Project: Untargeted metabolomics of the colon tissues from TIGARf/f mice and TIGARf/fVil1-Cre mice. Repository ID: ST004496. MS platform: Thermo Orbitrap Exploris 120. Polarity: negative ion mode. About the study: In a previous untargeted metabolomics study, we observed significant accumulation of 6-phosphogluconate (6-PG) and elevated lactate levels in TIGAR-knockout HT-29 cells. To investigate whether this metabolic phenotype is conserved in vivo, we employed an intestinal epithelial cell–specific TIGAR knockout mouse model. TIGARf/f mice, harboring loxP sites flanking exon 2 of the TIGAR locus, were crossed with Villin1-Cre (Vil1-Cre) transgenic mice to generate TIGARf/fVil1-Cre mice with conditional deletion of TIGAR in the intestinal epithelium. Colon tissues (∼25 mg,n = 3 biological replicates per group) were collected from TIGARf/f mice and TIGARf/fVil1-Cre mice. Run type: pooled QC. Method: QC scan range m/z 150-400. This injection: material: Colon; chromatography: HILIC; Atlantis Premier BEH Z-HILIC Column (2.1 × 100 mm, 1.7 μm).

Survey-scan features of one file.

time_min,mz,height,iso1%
6.13,287.9183,4.7e3,-
6.13,323.8788,3.8e3,-
6.13,314.8889,3.6e3,-
6.13,305.9797,3.6e3,-
6.13,179.0714,3.4e3,-
6.13,217.9918,3.2e3,-
6.14,165.8944,5.8e3,-
6.14,310.9019,5.1e3,-
6.15,314.9298,1.7e4,-
6.16,380.9350,3.7e3,-
6.18,241.0595,2.9e4,-
6.18,263.0413,1.5e4,-
6.18,345.0435,6.1e3,-
6.18,367.0259,4.5e3,-
6.18,348.0182,3.7e3,-
6.19,169.0019,3.5e3,-
6.20,363.0064,7.2e3,-
6.20,233.9241,6.8e3,-
6.20,313.0216,3.7e3,-
6.20,341.0247,3.3e3,-
6.22,192.9585,5.1e3,-
6.22,154.9962,4.9e3,-
6.22,228.0183,4.9e3,-
6.22,169.0265,4.0e3,-
6.22,153.9922,3.2e3,-
6.22,275.0884,2.6e4,-
6.22,313.9310,1.6e4,-
6.22,216.0819,1.2e4,-
6.22,184.9846,1.1e4,-
6.22,297.0705,9.2e3,-
6.22,158.0346,6.4e3,-
6.22,360.9886,4.4e3,-
6.22,172.0503,4.4e3,-
6.22,188.9854,3.3e3,-
6.23,319.0524,6.7e3,-
6.23,163.0372,5.5e3,-
6.23,302.9391,5.1e3,-
6.23,162.0422,3.8e3,-
6.23,383.9833,3.3e3,-
6.24,397.1028,9.4e3,-
6.24,389.0300,4.4e3,-
6.24,391.0035,3.6e3,-
6.24,343.8982,3.2e3,-
6.25,226.9507,3.4e3,-
6.26,168.9817,1.6e4,-
6.26,364.9606,1.5e4,-
6.27,173.9574,1.4e4,21
6.27,222.9837,5.5e3,-
6.27,336.0160,5.0e3,-
6.27,214.0710,3.6e3,-
6.29,178.9836,2.4e4,-
6.29,338.0663,1.9e4,-
6.29,221.0306,1.3e4,-
6.29,367.9354,6.5e3,-
6.29,382.0296,5.3e3,-
6.29,360.0478,5.3e3,-
6.29,248.1403,3.4e3,-
6.29,236.9991,5.8e3,-
6.29,173.0818,3.3e3,-
6.29,322.9937,3.2e3,-
6.29,189.0669,3.2e3,-
6.30,386.0327,2.6e4,-
6.30,339.9268,3.4e3,-
6.31,220.9136,8.2e3,-
6.31,328.9679,5.4e3,-
6.31,169.0265,4.4e3,-
6.31,162.9029,4.0e3,-
6.31,170.9853,3.8e3,-
6.31,158.0471,3.6e3,-
6.31,383.9830,3.2e3,-
6.33,157.0394,1.3e4,-
6.33,227.0740,1.1e4,-
6.33,216.0819,1.1e4,-
6.33,217.0660,8.9e3,-
6.33,160.0264,7.7e3,-
6.33,171.0300,6.5e3,-
6.33,156.0191,5.3e3,-
6.33,172.0503,5.1e3,-
6.33,162.0422,4.6e3,-
6.33,188.9854,4.2e3,-
6.33,316.9868,3.7e3,-
6.33,198.9806,3.4e3,-
6.33,291.0635,3.1e3,-
6.34,192.0231,5.7e3,-
6.34,241.1809,3.5e3,-
6.34,202.9873,3.3e3,-
6.35,311.0495,4.9e3,-
6.35,246.9393,4.3e3,-
6.35,176.0577,3.6e3,-
6.36,392.9028,2.6e4,18
6.36,271.0571,1.6e4,-
6.36,354.0604,1.3e4,-
6.36,166.0547,8.1e3,-
6.36,350.8597,7.4e3,-
6.36,264.4739,6.2e3,-
6.36,328.9424,3.8e3,-
6.36,158.1267,3.3e3,-
6.37,177.9031,5.2e3,-
6.37,315.9292,4.9e3,-
6.37,280.9494,4.5e3,-
6.38,152.9863,4.2e3,-
6.39,313.0041,6.2e3,-
6.39,346.0548,5.1e3,-
6.39,325.5817,4.8e3,-
6.39,308.0997,3.5e3,-
6.39,170.9855,3.3e3,-
6.40,232.9754,3.6e3,-
6.40,311.2957,3.3e3,-
6.41,216.0819,1.0e4,-
6.41,217.0661,8.8e3,-
6.41,388.0634,4.4e3,-
6.41,279.0542,3.2e3,-
6.44,197.9579,4.5e3,-
6.44,292.8914,9.0e3,-
6.44,257.9606,3.3e3,-
6.45,299.1329,4.7e3,-
6.46,197.9934,7.4e3,-
6.46,166.0622,3.9e3,-
6.47,328.9424,4.1e3,-
6.47,202.9872,3.2e3,-
6.48,203.0562,3.6e3,-
6.49,209.0455,2.7e4,-
6.49,304.5526,6.0e3,-
6.51,216.0819,1.0e4,-
6.51,185.0456,5.7e3,-
6.51,158.0347,6.7e3,-
6.51,309.0012,3.9e3,-
6.51,188.9855,3.6e3,-
6.52,346.0175,3.9e3,-
6.52,300.0095,3.6e3,-
6.52,373.8971,3.2e3,-
6.54,176.0577,3.5e3,-
6.54,190.9859,3.4e3,-
6.54,285.0260,3.3e3,-
6.55,167.9834,6.4e3,-
6.55,356.0079,5.5e3,-
6.56,335.0250,1.3e4,-
6.56,355.0101,8.8e3,-
6.56,374.9855,8.5e3,-
6.56,234.9491,5.7e3,-
6.56,182.9967,3.5e3,-
6.56,153.0670,3.2e3,-
6.57,288.9496,2.3e4,-
6.57,232.9536,1.5e4,-
6.57,157.0143,6.2e3,-
6.57,266.9091,6.2e3,-
6.57,359.9797,6.1e3,-
6.57,268.5073,6.0e3,-
6.57,365.9880,5.0e3,-
6.57,275.9351,4.9e3,-
6.57,170.9967,4.5e3,-
6.57,256.1554,4.1e3,-
6.57,208.9845,3.7e3,-
6.58,254.0783,2.5e4,-
6.58,210.9722,1.7e4,-
6.58,326.0431,1.3e4,-
6.58,316.8901,8.3e3,-
6.58,179.0461,8.2e3,-
6.58,264.9257,8.1e3,-
6.58,210.0883,6.8e3,-
6.58,284.9195,6.5e3,-
6.58,344.0194,6.3e3,-
6.58,197.0567,5.9e3,-
6.58,375.1110,5.7e3,-
6.58,175.0249,5.3e3,-
6.58,197.0126,5.1e3,-
6.58,175.0183,4.8e3,-
6.58,241.0013,4.6e3,-
6.58,266.9211,4.1e3,-
6.58,215.0230,3.8e3,-
6.59,198.9542,1.4e4,-
6.59,296.0633,1.4e4,32
6.59,316.0597,1.2e4,-
6.59,355.9771,7.6e3,-
6.59,209.9759,4.7e3,-
6.59,339.9270,4.4e3,-
6.59,330.0004,4.4e3,-
6.59,160.0074,3.8e3,-
6.59,218.9582,3.7e3,-
6.60,273.0019,7.1e3,-
6.60,269.9426,4.8e3,-
6.60,288.0660,4.0e3,-
6.60,207.0663,3.4e3,-
6.61,330.9968,1.7e4,-
6.61,294.9835,7.1e3,-
6.61,393.9673,4.3e3,-
6.62,348.0243,6.3e3,-
6.63,286.0501,6.6e3,-
6.63,203.0495,5.6e3,-
6.63,169.0618,4.4e3,-
6.64,373.0433,7.6e3,-
6.65,244.9610,9.2e3,-
6.65,299.0440,4.6e3,-
6.66,321.1011,4.1e3,-
6.66,152.9114,3.4e3,-
6.66,249.9766,3.2e3,-
6.67,379.0018,1.3e4,-
6.67,163.0613,4.1e3,-
6.67,374.9441,3.7e3,-
6.68,318.9806,6.9e3,-
6.68,300.0094,3.6e3,-
6.69,287.9531,6.1e3,-
6.69,313.0218,3.1e3,-
6.70,212.9074,5.3e3,-
6.70,385.0127,3.9e3,-
6.70,312.9860,6.9e3,-
6.70,230.1509,5.5e3,-
6.70,307.0277,5.3e3,-
6.70,186.9560,3.4e3,-
6.71,289.0492,4.4e3,-
6.72,295.9203,3.9e3,-
6.72,270.2155,3.3e3,-
6.73,235.0086,8.8e3,-
6.73,381.9766,6.4e3,-
6.73,192.9620,4.9e3,-
6.74,270.9391,1.7e4,-
6.74,216.0819,1.0e4,-
6.74,158.0347,7.0e3,-
6.74,290.9674,5.9e3,-
6.74,229.0644,5.3e3,-
6.74,162.0422,3.7e3,-
6.75,172.0503,5.5e3,-
6.76,357.0608,1.0e4,-
6.76,171.9105,9.4e3,-
6.76,357.9825,8.4e3,-
6.76,162.0307,4.6e3,-
6.78,290.9499,5.8e3,-
6.78,182.9876,3.3e3,-
6.79,251.9617,6.1e3,-
6.79,391.9079,3.5e3,-
6.79,229.1445,3.3e3,-
6.80,326.9320,3.7e3,-
6.80,291.0634,3.7e3,-
6.81,312.9731,4.3e3,-
6.82,314.9687,1.6e4,-
6.82,234.9216,4.9e3,-
6.83,160.0264,1.1e4,-
6.83,156.0190,6.4e3,-
6.83,169.0265,5.8e3,-
6.83,340.9240,5.4e3,-
6.83,325.5195,3.6e3,-
6.83,217.0660,1.1e4,-
6.83,164.0215,8.4e3,-
6.83,163.0373,5.6e3,-
6.83,224.9792,4.7e3,-
6.83,170.0351,3.6e3,-
6.83,204.0263,3.5e3,-
6.83,174.0296,3.4e3,-
6.83,162.9824,3.4e3,-
6.84,280.9250,4.3e3,-
6.85,209.9330,3.2e3,-
6.86,172.0979,3.1e3,-
6.87,244.9291,4.8e3,-
6.87,182.9640,3.4e3,-
6.88,277.9506,2.4e4,-
6.88,323.2087,1.3e4,-
6.88,372.9527,6.9e3,-
6.88,360.9562,3.5e3,-
6.88,343.8981,3.8e3,-
6.89,159.0149,7.8e3,-
6.89,285.0256,7.6e3,-
6.89,295.0047,4.8e3,-
6.90,258.9212,4.5e3,-
6.90,268.9593,4.0e3,-
6.91,230.0849,3.2e3,-
6.92,328.9680,6.4e3,-
6.92,339.9269,3.5e3,-
6.92,162.0422,3.5e3,-
6.92,155.0237,3.5e3,-
6.93,168.9818,1.6e4,-
6.93,159.0424,1.2e4,-
6.93,216.0819,1.1e4,-
6.93,174.9824,8.9e3,-
6.93,334.9846,6.9e3,-
6.93,171.0301,6.4e3,-
6.93,216.9221,5.1e3,-
6.93,383.9832,3.5e3,-
6.93,157.0357,7.9e3,-
6.93,298.9247,4.3e3,-
6.93,290.9241,3.1e3,-
6.94,275.9794,5.2e3,-
6.96,170.9786,1.3e4,-
6.96,252.9815,5.1e3,-
6.96,185.0107,4.3e3,-
6.99,162.9400,3.5e3,-
7.00,365.0308,1.6e4,-
7.01,173.1043,1.8e4,-
7.01,332.9348,1.0e4,-
7.01,194.9817,4.1e3,-
7.01,266.0131,3.6e3,-
7.01,296.8791,3.2e3,-
7.04,168.9803,1.9e4,-
7.04,176.9810,5.4e3,-
7.05,362.9276,1.2e4,-
7.05,380.9760,4.5e3,-
7.05,258.0818,3.6e3,-
7.05,255.1084,5.0e3,-
7.05,229.0646,4.5e3,-
7.05,293.9245,3.6e3,-
7.06,216.0818,1.1e4,-
7.06,232.9654,9.3e3,-
7.06,328.9678,7.2e3,-
7.06,156.0190,6.7e3,-
7.06,163.0372,6.0e3,-
7.06,172.0502,4.8e3,-
7.06,169.0266,4.6e3,-
7.06,162.0422,4.2e3,-
7.06,185.0457,4.1e3,-
7.06,159.0301,3.5e3,-
7.07,258.9827,3.5e3,-
7.08,204.0000,1.8e4,15
7.08,286.0030,8.4e3,-
7.08,335.9098,6.0e3,-
7.08,375.9272,5.8e3,-
7.08,368.0055,4.2e3,-
7.08,158.0471,4.0e3,-
7.08,174.0296,3.8e3,-
7.08,173.0345,3.2e3,-
7.09,366.0328,3.8e3,-
7.09,206.9745,3.3e3,-
7.10,224.9792,4.7e3,-
7.10,312.9729,3.4e3,-
7.10,155.0714,3.2e3,-
7.11,184.0102,2.6e4,-
7.11,237.9523,3.5e3,-
7.12,270.2156,3.3e3,-
7.12,317.9431,5.6e3,-
7.12,162.0422,3.3e3,-
7.13,250.9316,6.9e3,-
7.13,204.0262,3.6e3,-
7.14,164.9549,8.0e3,-
7.17,186.0077,4.3e3,-
7.17,249.9766,3.4e3,-
7.19,220.9362,3.9e3,-
7.19,347.9319,3.9e3,-
7.22,168.9765,4.1e3,-
7.22,242.2207,3.2e3,-
7.25,203.9045,4.0e3,-
7.25,350.9432,1.2e4,-
7.25,318.8482,8.4e3,-
7.25,347.9437,6.0e3,-
7.25,347.8295,4.7e3,-
7.25,346.8572,4.1e3,-
7.26,202.9031,6.4e3,-
7.26,315.8485,5.8e3,-
7.26,206.9060,3.5e3,-
7.26,340.7953,3.3e3,-
7.27,236.9922,1.2e4,-
7.27,156.0126,6.4e3,-
7.27,235.8717,5.8e3,-
7.27,317.8482,4.7e3,-
7.27,340.8548,4.0e3,-
7.27,256.8541,3.8e3,-
7.27,314.8476,3.5e3,-
7.28,241.8697,9.9e3,-
7.28,316.8473,6.5e3,-
7.28,262.8526,6.4e3,-
7.28,338.8564,6.3e3,-
7.28,343.8555,5.0e3,-
7.28,243.8723,4.8e3,-
7.28,260.8519,4.4e3,-
7.28,312.8492,4.1e3,-
7.28,155.0826,3.5e3,-
7.28,229.1444,3.2e3,-
7.29,342.8543,7.6e3,-
7.29,344.9444,6.4e3,-
7.29,259.8530,5.3e3,-
7.29,384.9192,4.9e3,-
7.29,200.9036,4.6e3,-
7.29,264.9071,3.8e3,-
7.30,346.9429,4.0e3,-
7.31,344.8552,9.5e3,-
7.31,348.9427,8.4e3,-
7.31,345.8288,4.2e3,-
7.32,162.9579,2.3e4,-
7.32,341.8556,7.0e3,-
7.32,349.9437,4.6e3,-
7.34,204.9038,9.6e3,-
7.34,292.9830,3.7e3,-
7.34,320.8499,3.6e3,-
7.34,231.1753,3.5e3,-
7.36,294.0231,1.0e4,-
7.36,198.9053,6.0e3,-
7.36,232.9755,3.6e3,-
7.36,205.9976,3.5e3,-
7.38,304.9935,3.3e3,-
7.40,230.0757,9.2e3,-
7.40,328.9684,3.9e3,-
7.41,169.0263,3.9e3,-
7.41,185.0107,3.2e3,-
7.43,168.9805,2.0e4,-
7.44,227.1012,6.3e3,-
7.44,393.9786,3.3e3,-
7.45,209.0043,3.3e3,-
7.49,270.2155,3.2e3,-
7.49,241.0013,3.1e3,-
7.50,185.1120,3.2e3,-
7.51,226.9980,7.1e3,-
7.53,163.0612,4.4e3,-
7.53,210.0488,3.1e3,-
